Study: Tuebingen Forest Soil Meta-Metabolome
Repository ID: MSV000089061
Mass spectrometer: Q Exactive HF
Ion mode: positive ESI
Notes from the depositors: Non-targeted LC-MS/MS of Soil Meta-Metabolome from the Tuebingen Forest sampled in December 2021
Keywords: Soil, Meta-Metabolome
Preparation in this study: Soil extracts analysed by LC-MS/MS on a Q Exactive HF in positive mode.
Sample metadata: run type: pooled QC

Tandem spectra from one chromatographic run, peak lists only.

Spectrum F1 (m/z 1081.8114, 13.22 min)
strong (>30%): 90.9771 129.9877 158.9640 226.9514 265.9621
medium (5-30%): 197.9746 294.9382 362.9265 401.9356 430.9146 469.9231
weak (<5%): 227.9548 266.9671

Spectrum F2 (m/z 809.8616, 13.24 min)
strong (>30%): 90.9771 129.9876 158.9641 226.9514 265.9623
medium (5-30%): 62.9823 74.0970 197.9748 216.8796 227.9550 266.9653 303.3433 401.9330
weak (<5%): 57.0705 226.9771 265.9950 294.9410 362.9265

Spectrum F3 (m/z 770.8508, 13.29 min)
strong (>30%): 90.9771 158.9640 226.9513
medium (5-30%): 362.9262
weak (<5%): 227.9548

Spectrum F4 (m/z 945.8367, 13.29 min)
strong (>30%): 90.9771 129.9877 158.9640 226.9514 265.9624
medium (5-30%): 74.0970 197.9747 217.7532 294.9376 303.3382 362.9257 401.9358 430.9117 469.9240
weak (<5%): 333.9488

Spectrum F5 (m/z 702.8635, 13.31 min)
strong (>30%): 90.9771 158.9640 226.9514
medium (5-30%): 362.9261
weak (<5%): 227.9546

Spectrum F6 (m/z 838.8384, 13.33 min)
strong (>30%): 90.9771 158.9641 226.9514
medium (5-30%): 74.0970 294.9391 362.9260 430.9142
weak (<5%): 227.9546

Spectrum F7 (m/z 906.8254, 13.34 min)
strong (>30%): 90.9771 158.9640 226.9513
medium (5-30%): 294.9388 362.9260 430.9137

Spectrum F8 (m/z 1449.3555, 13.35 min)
strong (>30%): 1449.3569
medium (5-30%): 158.9641 226.9514 362.9261 430.9131
weak (<5%): 161.0338 161.1449 217.0322 285.0095 294.9393 301.0603 357.0684 498.9014 566.8860 634.8788 702.8658

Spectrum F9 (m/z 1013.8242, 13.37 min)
strong (>30%): 90.9771 129.9877 158.9642 226.9512 265.9621
medium (5-30%): 74.0969 197.9742 266.9637 294.9390 362.9259 401.9374 430.9135 469.9242

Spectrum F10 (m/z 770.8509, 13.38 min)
strong (>30%): 90.9771 158.9641 226.9514
medium (5-30%): 362.9267
weak (<5%): 227.9543

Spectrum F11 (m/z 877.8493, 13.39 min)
strong (>30%): 74.0971 90.9772 129.9877 158.9642 226.9514 265.9623
medium (5-30%): 197.9750 227.9534 266.9638 333.9484 362.9256 401.9361
weak (<5%): 62.9823 64.9778 294.9411 521.0101

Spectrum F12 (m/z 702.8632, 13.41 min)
strong (>30%): 90.9771 158.9640 226.9513
weak (<5%): 227.9547 362.9257

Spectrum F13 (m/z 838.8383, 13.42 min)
strong (>30%): 90.9771 158.9640 226.9512
medium (5-30%): 74.0970 294.9388 362.9258 430.9138

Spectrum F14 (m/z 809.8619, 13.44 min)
strong (>30%): 90.9771 129.9877 158.9641 226.9513 265.9621
medium (5-30%): 62.9822 74.0970 197.9747 198.9570 362.9255
weak (<5%): 266.9655 303.3322 401.9348

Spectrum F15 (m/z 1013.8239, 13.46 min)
strong (>30%): 90.9771 129.9877 158.9639 226.9513 265.9619
medium (5-30%): 197.9752 266.9657 294.9375 362.9264 401.9359 430.9120 469.9226
weak (<5%): 74.0967

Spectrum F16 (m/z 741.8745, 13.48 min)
strong (>30%): 90.9772 129.9877 158.9641 226.9515 265.9625
medium (5-30%): 62.9825 74.0966 197.9751 217.8660
weak (<5%): 64.9780 130.9915 217.8406 266.9630 362.9242 401.9395

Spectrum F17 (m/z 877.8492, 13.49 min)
strong (>30%): 74.0970 90.9771 129.9876 158.9641 226.9514 265.9624
medium (5-30%): 62.9825 197.9741 266.9648 294.9399 303.3395 333.9494 362.9279 401.9388
weak (<5%): 430.9162

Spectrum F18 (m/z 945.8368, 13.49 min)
strong (>30%): 90.9773 129.9877 158.9642 226.9515 265.9626
medium (5-30%): 74.0968 197.9749 266.9646 362.9270 401.9380 430.9128 469.9218
weak (<5%): 227.9539 294.9370

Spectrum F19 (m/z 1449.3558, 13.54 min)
strong (>30%): 226.9514 1449.3574
medium (5-30%): 158.9641 362.9260 430.9136 498.9012 566.8898
weak (<5%): 161.0341 161.1451 294.9391 634.8771 702.8633

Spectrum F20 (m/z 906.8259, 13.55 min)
strong (>30%): 90.9772 158.9641 226.9514
medium (5-30%): 294.9392 362.9263 430.9140
weak (<5%): 227.9549

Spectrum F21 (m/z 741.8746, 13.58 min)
strong (>30%): 90.9771 129.9877 158.9640 226.9513 265.9625
medium (5-30%): 62.9823 64.9781 80.9483 197.9753 200.9525 216.9217 217.8620 303.3221
weak (<5%): 266.9642

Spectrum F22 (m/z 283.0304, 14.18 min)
strong (>30%): 268.9775 269.9785
medium (5-30%): 69.0706 71.0861 206.8855 223.1114 225.1263 262.8512 266.9977 274.8791

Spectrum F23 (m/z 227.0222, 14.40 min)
strong (>30%): 55.0549 57.0706 69.0705 71.0863 81.0702 83.0865 93.0700 97.1012 113.9638 185.0971 185.1336 210.9911 227.0206

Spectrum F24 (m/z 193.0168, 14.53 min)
strong (>30%): 59.9132 69.0704 76.0147 93.0704 95.0858 105.0701 107.0857 109.0646 121.1017 133.1019 135.0446 135.1169 147.1180 149.0600 167.0561 169.0357

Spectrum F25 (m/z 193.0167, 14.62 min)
strong (>30%): 58.0659 69.0705 73.0473 81.0706 93.0704 95.0854 107.0854 109.0650 109.1014 119.0855 135.0437 135.1169 147.1169 167.0555 193.0169

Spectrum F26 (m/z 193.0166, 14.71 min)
strong (>30%): 57.0705 58.0661 81.0705 93.0704 95.0862 107.0859 109.0648 109.1015 119.0860 121.1015 135.0446 135.0805 147.1162 149.0455 149.0595 167.0546 177.0919 193.0167

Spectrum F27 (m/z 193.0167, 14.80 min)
strong (>30%): 57.0706 58.0659 81.0704 93.0704 95.0862 105.0698 107.0860 119.0858 121.1009 123.0805 135.0440 135.1169 147.1170 149.0452 149.0596 167.0558 188.9239 193.0162

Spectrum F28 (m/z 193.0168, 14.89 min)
strong (>30%): 57.0706 69.0701 73.0473 81.0701 84.9150 89.0599 95.0855 105.0698 107.0855 109.1009 123.0801 135.0437 135.0799 135.1172 149.0580 149.0957 167.0548 188.9249

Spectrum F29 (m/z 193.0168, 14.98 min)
strong (>30%): 57.0706 81.0345 81.0704 93.0703 95.0858 107.0856 121.1014 123.0801 124.0536 128.1344 133.1018 135.0440 135.1170 147.1163 149.0453 149.0592 149.0961 167.0555

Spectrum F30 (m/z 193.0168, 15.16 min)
strong (>30%): 58.0658 71.0499 81.0702 93.0700 95.0859 107.0858 109.0648 116.9662 121.1013 123.0812 135.0441 135.0808 135.1169 147.1163 149.0452 149.0583 149.0958 188.9245
